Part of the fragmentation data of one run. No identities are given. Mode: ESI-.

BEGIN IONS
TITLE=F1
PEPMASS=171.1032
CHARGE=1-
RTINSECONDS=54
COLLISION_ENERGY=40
171.103 999
127.113 72
END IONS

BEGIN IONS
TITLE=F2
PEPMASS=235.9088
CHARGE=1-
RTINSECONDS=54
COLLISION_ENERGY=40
208.951 29
191.984 81
59.014 999
END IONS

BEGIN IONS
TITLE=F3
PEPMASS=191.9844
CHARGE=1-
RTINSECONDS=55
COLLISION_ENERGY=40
107.927 71
90.924 36
59.014 999
END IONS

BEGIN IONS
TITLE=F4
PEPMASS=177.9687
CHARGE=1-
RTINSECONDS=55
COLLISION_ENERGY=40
151.953 28
91.932 26
90.924 43
59.014 999
END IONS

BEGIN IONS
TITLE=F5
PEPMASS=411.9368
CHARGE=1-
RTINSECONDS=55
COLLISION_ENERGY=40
302.305 122
235.974 668
197.720 90
138.398 89
103.842 92
87.810 106
59.014 999
58.497 98
END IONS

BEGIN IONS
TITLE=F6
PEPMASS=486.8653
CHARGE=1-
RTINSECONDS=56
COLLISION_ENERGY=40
391.469 951
327.914 999
301.156 890
110.959 843
56.031 821
END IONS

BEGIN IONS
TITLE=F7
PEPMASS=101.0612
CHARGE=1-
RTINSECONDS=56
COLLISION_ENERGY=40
101.061 999
96.899 21
END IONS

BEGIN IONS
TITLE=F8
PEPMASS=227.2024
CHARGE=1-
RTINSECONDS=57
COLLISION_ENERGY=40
227.202 999
119.028 82
END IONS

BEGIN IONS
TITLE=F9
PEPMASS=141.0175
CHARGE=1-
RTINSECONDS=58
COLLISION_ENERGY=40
117.020 89
111.423 96
98.252 101
78.479 84
62.232 90
59.014 999
END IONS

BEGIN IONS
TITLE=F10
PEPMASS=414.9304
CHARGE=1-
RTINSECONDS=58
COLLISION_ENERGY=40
286.475 470
185.341 424
169.263 460
142.055 433
140.797 481
106.765 464
72.719 421
72.175 449
59.014 999
51.128 447
END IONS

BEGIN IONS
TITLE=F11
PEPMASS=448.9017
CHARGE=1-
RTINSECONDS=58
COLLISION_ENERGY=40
417.850 707
388.880 971
359.287 720
302.878 694
302.289 999
207.245 607
101.132 672
70.014 740
51.065 567
END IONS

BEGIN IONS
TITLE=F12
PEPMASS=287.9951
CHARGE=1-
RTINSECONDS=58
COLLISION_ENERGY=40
276.735 135
235.797 146
132.924 133
119.094 118
59.014 999
END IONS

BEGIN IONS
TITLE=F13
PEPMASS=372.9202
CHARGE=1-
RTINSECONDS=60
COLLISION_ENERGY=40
330.911 209
236.973 267
234.974 141
234.202 178
193.964 221
63.994 140
59.014 999
END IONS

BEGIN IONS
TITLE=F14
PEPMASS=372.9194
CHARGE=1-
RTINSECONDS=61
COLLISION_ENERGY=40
302.287 255
236.972 176
194.990 191
59.014 999
END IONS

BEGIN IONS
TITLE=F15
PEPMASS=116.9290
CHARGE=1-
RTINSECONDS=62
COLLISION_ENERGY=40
116.929 999
100.926 16
99.926 343
END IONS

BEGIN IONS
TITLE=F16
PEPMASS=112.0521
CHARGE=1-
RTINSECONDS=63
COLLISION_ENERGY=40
112.052 999
73.212 25
END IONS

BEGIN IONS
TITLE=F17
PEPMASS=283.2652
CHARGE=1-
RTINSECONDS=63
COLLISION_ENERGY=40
283.265 999
78.959 5
END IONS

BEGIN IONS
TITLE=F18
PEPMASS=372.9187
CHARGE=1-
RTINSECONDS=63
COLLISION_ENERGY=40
302.288 241
267.352 219
175.341 228
137.787 204
104.148 176
96.589 195
88.170 175
59.080 184
59.014 999
END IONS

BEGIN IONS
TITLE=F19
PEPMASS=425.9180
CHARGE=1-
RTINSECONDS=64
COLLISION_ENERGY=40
302.296 952
298.032 512
293.876 714
275.866 999
181.869 543
171.841 474
142.006 546
99.114 490
67.916 530
END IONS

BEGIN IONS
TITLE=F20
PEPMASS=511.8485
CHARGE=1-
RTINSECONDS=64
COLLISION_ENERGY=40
332.068 870
325.795 999
325.294 933
116.821 726
94.145 729
78.632 760
END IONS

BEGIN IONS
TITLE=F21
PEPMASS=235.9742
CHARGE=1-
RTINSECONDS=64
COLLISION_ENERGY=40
235.974 43
208.951 29
191.985 79
59.014 999
END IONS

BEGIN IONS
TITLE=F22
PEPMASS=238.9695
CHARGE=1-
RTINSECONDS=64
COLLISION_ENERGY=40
220.903 85
211.946 76
195.907 61
194.907 623
176.896 153
160.893 54
142.925 227
117.929 55
116.929 769
59.014 999
END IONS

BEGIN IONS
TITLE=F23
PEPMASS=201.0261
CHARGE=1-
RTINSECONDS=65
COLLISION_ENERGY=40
201.026 139
159.895 70
158.894 84
157.036 48
99.926 48
59.014 999
END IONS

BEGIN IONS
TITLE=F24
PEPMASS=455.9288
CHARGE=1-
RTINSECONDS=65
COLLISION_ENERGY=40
297.718 558
293.874 786
275.866 733
217.859 999
END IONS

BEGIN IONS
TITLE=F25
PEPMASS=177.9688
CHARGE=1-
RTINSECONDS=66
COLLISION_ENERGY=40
91.932 21
90.924 40
78.959 105
59.014 999
END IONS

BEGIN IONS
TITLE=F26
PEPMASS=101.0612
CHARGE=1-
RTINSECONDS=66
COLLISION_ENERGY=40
101.061 999
100.961 45
100.933 39
100.926 130
99.926 110
END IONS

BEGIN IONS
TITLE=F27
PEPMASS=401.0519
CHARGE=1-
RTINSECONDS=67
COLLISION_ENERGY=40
302.284 90
298.203 49
187.994 39
179.049 35
163.054 39
126.827 33
96.960 999
78.959 119
50.936 33
END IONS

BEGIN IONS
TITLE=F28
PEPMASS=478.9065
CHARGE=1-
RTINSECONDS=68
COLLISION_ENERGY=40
387.934 442
302.299 999
289.857 424
131.050 479
END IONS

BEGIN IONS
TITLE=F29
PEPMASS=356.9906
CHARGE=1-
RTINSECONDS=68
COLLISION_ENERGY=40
259.023 92
96.960 999
78.959 92
END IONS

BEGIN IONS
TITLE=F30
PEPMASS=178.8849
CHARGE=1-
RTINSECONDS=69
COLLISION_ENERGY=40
178.885 39
161.046 41
99.009 21
96.970 61
87.009 71
80.963 23
78.959 999
59.014 22
END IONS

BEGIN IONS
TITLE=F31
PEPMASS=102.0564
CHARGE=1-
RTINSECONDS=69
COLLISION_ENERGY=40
102.056 999
87.778 12
END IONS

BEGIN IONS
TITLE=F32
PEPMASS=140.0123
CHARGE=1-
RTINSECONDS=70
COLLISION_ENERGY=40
140.012 23
78.959 999
59.014 36
END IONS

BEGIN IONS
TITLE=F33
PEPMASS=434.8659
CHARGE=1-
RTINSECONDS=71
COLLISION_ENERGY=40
416.976 117
361.006 83
302.294 87
287.989 116
189.864 96
168.028 173
124.008 999
79.958 178
78.959 694
64.953 90
END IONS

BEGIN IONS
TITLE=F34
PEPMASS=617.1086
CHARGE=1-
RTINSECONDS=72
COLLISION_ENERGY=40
355.258 67
271.006 128
241.905 61
181.967 93
172.938 70
126.004 71
124.008 999
105.116 62
79.958 95
78.960 82
END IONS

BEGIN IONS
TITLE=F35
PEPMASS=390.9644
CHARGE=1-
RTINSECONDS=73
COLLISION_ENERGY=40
271.004 130
243.967 97
227.985 23
168.028 65
154.013 29
124.008 999
79.958 53
78.959 34
END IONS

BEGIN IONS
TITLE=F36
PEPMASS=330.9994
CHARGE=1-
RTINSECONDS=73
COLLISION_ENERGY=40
168.028 67
146.047 54
128.036 26
124.008 999
102.056 23
100.041 30
80.966 20
79.958 99
78.959 48
END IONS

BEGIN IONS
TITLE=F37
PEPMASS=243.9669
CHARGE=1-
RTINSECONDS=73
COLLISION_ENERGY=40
168.028 47
132.031 25
124.008 999
99.926 28
96.970 39
79.958 115
78.959 52
END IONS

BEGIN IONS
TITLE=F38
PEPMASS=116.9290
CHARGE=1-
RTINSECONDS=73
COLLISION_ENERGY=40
116.929 999
100.926 18
99.926 345
74.025 10
73.030 13
71.014 7
59.014 19
END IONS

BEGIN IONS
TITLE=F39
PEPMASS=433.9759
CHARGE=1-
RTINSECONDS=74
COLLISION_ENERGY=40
379.104 28
302.282 55
271.005 173
223.972 31
209.191 28
172.947 31
145.063 53
124.008 999
79.958 67
59.961 28
END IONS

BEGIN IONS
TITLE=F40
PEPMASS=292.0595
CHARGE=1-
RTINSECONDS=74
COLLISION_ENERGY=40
292.059 34
145.062 70
124.008 999
79.958 98
END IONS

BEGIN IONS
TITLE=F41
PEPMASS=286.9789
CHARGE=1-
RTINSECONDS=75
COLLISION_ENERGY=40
204.966 21
124.008 999
121.916 30
79.958 108
78.959 23
END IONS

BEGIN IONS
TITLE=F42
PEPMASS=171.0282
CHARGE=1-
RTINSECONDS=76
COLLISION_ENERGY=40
89.025 999
END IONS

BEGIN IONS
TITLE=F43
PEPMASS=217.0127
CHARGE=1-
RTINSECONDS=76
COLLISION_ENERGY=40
89.025 999
59.014 24
END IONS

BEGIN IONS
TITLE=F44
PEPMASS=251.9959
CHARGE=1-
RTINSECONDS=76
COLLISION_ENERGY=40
168.028 20
154.013 127
124.008 999
89.025 87
79.958 126
78.959 36
71.014 26
END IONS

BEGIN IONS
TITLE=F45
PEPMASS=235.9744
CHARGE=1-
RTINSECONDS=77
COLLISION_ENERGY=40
235.974 52
208.951 29
191.985 77
124.008 245
79.958 24
59.014 999
END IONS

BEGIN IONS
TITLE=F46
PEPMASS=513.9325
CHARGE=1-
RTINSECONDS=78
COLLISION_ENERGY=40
235.976 799
130.063 238
119.769 204
72.748 198
59.285 209
59.014 999
52.696 236
END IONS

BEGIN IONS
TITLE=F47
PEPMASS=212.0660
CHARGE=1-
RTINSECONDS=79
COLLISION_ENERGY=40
130.063 244
112.052 23
88.041 999
END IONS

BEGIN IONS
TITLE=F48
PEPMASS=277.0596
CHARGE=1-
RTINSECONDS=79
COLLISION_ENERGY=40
277.060 43
235.038 25
130.063 22
124.008 999
88.041 78
79.958 91
END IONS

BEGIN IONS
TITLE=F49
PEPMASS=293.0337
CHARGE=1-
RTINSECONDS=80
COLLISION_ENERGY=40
140.012 28
130.063 68
124.008 999
101.135 25
88.041 196
79.958 112
78.959 42
END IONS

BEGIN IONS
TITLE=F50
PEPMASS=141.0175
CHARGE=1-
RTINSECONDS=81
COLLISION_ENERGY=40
59.014 999
END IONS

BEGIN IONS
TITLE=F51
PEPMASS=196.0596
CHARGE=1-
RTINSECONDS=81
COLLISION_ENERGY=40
128.036 54
114.056 999
59.014 37
END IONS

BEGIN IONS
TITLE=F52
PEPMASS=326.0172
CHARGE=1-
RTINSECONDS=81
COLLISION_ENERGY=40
308.805 169
302.302 306
244.973 237
139.053 149
130.062 347
88.041 999
END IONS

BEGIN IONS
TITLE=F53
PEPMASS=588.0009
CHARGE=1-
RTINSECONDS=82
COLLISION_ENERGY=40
479.943 433
448.150 428
398.685 395
212.065 691
130.063 805
88.041 999
87.893 314
59.014 508
END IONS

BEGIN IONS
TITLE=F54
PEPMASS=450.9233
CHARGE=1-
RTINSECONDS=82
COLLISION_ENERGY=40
389.653 143
302.304 285
302.270 155
268.027 166
213.130 137
156.990 734
156.979 134
130.984 144
59.014 999
END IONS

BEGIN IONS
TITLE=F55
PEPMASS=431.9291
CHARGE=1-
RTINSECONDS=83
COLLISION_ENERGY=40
235.974 908
191.984 130
168.188 69
144.947 64
64.094 67
59.014 999
END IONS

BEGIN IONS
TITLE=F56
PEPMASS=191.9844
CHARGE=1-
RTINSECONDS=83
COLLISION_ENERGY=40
180.972 21
149.120 24
107.927 43
106.919 22
59.014 999
END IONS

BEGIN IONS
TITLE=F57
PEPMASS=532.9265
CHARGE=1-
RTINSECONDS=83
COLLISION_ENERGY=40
387.691 127
302.313 105
302.279 235
300.691 107
238.994 155
156.992 219
141.018 762
59.014 999
END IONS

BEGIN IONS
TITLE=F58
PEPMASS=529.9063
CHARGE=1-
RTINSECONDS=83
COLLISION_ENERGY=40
431.791 122
418.855 113
289.708 133
235.973 881
98.043 133
59.014 999
END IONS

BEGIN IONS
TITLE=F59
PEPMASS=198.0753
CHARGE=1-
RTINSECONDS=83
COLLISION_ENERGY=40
116.072 999
88.041 42
59.014 27
END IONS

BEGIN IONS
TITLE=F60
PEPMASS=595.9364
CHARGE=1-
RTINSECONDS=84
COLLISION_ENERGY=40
353.438 575
302.297 999
235.975 740
59.014 984
END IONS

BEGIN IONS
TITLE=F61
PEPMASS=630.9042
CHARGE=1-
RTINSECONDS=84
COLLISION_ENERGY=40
517.262 240
393.916 209
302.314 205
302.277 576
156.991 377
141.017 834
74.879 182
59.014 999
END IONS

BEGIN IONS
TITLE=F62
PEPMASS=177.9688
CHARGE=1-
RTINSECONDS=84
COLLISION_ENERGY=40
151.953 37
150.023 33
106.981 32
96.970 46
91.932 30
90.924 47
80.965 49
79.958 56
78.959 33
59.014 999
END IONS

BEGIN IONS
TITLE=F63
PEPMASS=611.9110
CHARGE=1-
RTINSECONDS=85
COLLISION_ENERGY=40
235.974 678
141.017 370
62.908 214
59.014 999
52.899 237
END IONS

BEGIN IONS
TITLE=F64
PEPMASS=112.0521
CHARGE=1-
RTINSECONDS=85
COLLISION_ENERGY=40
112.052 999
70.584 13
END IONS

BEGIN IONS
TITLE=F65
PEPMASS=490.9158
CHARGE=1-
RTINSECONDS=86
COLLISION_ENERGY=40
386.886 302
258.729 293
226.021 317
121.998 246
120.993 232
83.902 222
82.919 282
59.014 999
END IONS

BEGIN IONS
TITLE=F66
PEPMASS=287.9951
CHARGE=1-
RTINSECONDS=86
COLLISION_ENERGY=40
94.928 97
81.094 94
63.083 115
59.014 999
END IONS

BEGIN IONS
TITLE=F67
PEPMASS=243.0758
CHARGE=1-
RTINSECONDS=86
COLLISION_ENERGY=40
153.031 173
145.099 999
90.629 84
88.050 72
50.291 100
END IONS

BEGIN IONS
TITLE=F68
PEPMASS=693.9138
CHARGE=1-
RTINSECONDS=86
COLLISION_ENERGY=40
645.539 384
432.148 367
411.872 380
302.304 415
235.975 778
221.080 412
172.943 390
141.017 410
93.958 453
59.014 999
END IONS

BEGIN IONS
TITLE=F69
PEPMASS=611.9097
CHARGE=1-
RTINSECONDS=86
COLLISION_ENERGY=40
515.112 389
439.841 384
317.975 436
302.313 808
302.274 739
235.974 999
102.947 401
101.131 457
59.014 975
END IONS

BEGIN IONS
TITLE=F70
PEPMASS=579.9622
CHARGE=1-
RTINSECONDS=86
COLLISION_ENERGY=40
434.762 823
302.304 975
297.000 807
183.902 781
59.014 999
END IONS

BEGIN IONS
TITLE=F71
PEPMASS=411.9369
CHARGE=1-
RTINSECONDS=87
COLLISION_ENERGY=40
235.974 892
234.975 315
124.079 295
59.014 999
END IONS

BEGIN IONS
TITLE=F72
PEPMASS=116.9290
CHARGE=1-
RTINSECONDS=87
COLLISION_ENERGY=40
116.929 999
100.926 47
99.926 340
END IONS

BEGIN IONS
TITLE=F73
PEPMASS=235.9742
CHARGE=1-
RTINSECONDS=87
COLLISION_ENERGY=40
235.974 46
208.951 28
191.985 76
59.014 999
END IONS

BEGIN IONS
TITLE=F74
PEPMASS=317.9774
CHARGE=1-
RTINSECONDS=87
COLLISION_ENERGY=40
236.002 24
235.974 532
208.952 24
191.985 76
141.018 58
60.018 24
59.014 999
END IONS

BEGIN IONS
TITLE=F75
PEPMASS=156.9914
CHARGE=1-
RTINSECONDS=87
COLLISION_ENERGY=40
59.014 999
END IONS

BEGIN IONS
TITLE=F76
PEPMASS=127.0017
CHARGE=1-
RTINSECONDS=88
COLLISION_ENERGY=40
127.004 141
123.088 103
104.872 101
101.133 96
59.014 999
END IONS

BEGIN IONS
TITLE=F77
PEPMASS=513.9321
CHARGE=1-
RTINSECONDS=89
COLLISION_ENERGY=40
466.949 71
317.979 107
235.974 859
212.174 71
191.984 92
141.017 339
114.014 67
79.995 63
59.014 999
END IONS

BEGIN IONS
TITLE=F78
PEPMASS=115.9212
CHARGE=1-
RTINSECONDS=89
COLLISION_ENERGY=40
115.921 999
100.927 13
99.926 424
END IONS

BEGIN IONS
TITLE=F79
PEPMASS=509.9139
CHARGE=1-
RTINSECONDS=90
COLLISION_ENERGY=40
371.976 740
172.934 666
169.036 511
76.069 613
59.014 999
END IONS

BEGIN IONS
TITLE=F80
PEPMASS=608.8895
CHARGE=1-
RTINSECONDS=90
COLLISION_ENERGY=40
518.044 452
302.301 999
235.975 920
178.199 338
71.016 343
59.014 798
END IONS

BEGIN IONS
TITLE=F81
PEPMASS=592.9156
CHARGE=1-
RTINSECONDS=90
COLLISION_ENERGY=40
217.792 521
129.895 595
114.169 755
60.387 482
59.014 999
52.285 440
END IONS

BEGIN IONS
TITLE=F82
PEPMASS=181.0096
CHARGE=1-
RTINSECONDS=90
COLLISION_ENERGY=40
98.176 441
88.200 339
81.321 335
77.473 353
71.014 482
66.543 321
59.014 999
53.127 314
END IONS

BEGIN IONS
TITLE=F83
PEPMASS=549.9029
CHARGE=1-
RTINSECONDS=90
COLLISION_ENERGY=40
500.062 884
302.296 999
235.952 851
156.137 928
156.078 922
END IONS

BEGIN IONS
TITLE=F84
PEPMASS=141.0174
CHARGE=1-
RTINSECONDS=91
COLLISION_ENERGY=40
59.014 999
END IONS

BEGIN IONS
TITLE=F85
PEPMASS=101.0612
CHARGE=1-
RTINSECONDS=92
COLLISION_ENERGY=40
101.061 999
57.035 31
END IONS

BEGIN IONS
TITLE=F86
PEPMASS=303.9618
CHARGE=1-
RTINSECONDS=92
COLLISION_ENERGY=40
290.213 401
177.969 792
59.014 999
54.021 327
END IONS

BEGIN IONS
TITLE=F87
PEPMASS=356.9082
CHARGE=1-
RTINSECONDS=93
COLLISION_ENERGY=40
339.342 939
329.943 831
308.362 888
103.066 866
59.926 927
59.014 999
END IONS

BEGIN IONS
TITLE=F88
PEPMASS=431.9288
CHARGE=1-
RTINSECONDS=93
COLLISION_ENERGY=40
357.407 123
235.975 579
128.464 113
67.809 106
60.139 134
59.418 101
59.014 999
55.633 101
51.266 108
END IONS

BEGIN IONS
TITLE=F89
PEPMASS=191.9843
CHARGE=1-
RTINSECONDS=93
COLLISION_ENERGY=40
107.927 57
90.924 23
59.014 999
END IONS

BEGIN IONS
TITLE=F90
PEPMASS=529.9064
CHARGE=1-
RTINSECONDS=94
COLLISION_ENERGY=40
511.007 488
302.306 605
235.974 848
156.177 581
67.987 477
59.014 999
END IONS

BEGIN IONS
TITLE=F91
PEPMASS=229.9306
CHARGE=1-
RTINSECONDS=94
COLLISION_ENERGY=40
229.929 751
167.930 999
83.026 605
END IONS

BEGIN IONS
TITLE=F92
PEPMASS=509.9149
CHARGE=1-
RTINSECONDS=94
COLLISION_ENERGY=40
431.922 999
354.881 799
320.101 752
52.048 643
END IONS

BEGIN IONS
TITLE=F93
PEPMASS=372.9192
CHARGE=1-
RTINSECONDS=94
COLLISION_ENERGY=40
173.733 137
172.934 179
114.164 138
83.248 171
80.669 162
73.728 155
59.014 999
56.997 130
55.297 150
51.233 164
END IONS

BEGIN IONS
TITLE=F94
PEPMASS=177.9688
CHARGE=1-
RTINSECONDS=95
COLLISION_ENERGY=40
177.968 26
151.953 21
91.932 22
90.924 40
59.014 999
END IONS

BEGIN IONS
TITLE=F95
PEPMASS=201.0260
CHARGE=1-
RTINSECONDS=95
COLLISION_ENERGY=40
201.027 139
159.894 41
159.016 26
158.894 34
157.035 44
125.098 20
59.014 999
END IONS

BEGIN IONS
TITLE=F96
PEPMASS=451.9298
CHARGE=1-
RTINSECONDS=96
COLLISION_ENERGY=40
291.770 651
235.975 747
229.930 824
121.085 547
59.014 999
END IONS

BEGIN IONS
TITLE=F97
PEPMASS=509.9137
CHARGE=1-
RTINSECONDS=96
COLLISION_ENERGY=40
346.673 479
315.081 500
302.299 999
144.183 565
117.078 476
59.014 583
56.922 601
END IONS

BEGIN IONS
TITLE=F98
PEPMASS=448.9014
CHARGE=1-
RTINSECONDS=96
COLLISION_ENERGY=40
305.818 999
167.854 711
98.058 635
78.045 710
END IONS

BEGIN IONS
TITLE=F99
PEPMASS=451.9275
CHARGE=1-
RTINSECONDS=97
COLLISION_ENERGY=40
302.308 399
302.274 397
234.928 388
229.929 544
167.899 372
163.895 375
59.014 999
END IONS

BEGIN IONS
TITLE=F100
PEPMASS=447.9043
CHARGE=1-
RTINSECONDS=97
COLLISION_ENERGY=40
318.502 814
207.362 999
171.436 879
153.288 872
150.811 737
129.893 883
78.422 858
67.017 736
55.770 852
END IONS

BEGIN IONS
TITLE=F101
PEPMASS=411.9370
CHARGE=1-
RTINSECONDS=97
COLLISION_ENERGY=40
395.305 119
371.173 135
269.838 127
235.974 745
234.976 233
97.084 103
59.014 999
54.931 103
END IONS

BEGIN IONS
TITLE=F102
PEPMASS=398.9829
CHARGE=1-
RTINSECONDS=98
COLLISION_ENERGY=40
236.069 325
234.977 457
229.186 320
59.014 999
END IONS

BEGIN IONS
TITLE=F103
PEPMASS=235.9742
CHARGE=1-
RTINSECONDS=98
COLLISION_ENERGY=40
235.974 54
208.951 26
191.985 78
60.017 20
59.014 999
END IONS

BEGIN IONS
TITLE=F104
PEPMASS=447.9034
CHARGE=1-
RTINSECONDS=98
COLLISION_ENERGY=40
301.879 999
228.391 863
115.600 758
114.168 828
110.120 829
98.504 778
88.045 724
66.275 820
65.328 646
50.549 635
END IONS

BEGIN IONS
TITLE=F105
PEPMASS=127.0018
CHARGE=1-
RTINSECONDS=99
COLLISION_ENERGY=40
101.131 875
68.924 624
59.014 999
END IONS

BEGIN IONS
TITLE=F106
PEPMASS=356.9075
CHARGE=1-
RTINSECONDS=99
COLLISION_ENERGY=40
355.000 622
177.969 532
135.958 511
86.095 518
80.868 527
59.014 999
END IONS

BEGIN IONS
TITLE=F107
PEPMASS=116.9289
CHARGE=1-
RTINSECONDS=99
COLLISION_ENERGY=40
116.929 999
100.926 27
99.926 348
END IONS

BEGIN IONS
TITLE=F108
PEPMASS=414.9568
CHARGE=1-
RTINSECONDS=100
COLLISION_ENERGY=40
312.270 308
297.788 353
236.976 329
234.977 535
59.014 999
END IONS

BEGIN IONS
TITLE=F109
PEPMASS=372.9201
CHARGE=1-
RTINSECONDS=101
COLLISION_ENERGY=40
236.973 283
193.963 132
168.160 168
148.040 137
115.922 178
98.986 151
59.014 999
END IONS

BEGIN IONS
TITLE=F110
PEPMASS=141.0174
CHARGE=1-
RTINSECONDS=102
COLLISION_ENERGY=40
117.976 31
59.014 999
END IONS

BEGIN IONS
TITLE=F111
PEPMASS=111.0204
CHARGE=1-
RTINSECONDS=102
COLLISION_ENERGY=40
111.020 999
105.440 27
END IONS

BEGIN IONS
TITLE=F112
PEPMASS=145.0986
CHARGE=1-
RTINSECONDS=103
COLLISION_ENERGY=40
145.099 999
END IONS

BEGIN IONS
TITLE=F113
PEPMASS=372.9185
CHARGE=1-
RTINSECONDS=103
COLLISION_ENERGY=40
327.352 111
236.974 178
235.971 147
115.921 128
59.014 999
END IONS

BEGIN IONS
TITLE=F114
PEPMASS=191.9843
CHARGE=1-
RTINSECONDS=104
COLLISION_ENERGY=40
107.926 72
90.924 27
59.014 999
END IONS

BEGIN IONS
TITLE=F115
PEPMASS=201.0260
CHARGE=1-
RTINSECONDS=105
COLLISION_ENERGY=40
201.027 145
159.895 41
159.015 23
158.893 59
157.036 57
125.098 21
99.926 64
59.014 999
END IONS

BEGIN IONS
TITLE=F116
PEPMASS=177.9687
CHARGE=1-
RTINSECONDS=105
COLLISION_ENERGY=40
177.968 20
91.932 33
90.924 49
59.014 999
END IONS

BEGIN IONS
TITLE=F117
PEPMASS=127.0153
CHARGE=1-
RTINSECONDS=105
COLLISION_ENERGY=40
118.958 999
55.108 955
END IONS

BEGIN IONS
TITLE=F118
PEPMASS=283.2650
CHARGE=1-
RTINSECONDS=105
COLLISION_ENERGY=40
283.265 999
151.026 11
END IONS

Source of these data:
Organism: Mus musculus
MS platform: Thermo Q Exactive HF hybrid Orbitrap
Genotype: wild type
Strain: C57 (wild-type control for Shank3b)
Material: anterior cingulate cortex
Run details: treatment: WT; chromatography: Reversed phase; Thermo Hypersil GOLD aQ (100 x 2.1mm,1.9um); sample source: Anterior Cingulate Cortex
Title: Metabolic analysis of Anterior Cingulate Cortex in two Autism Spectrum Disorder mouse models
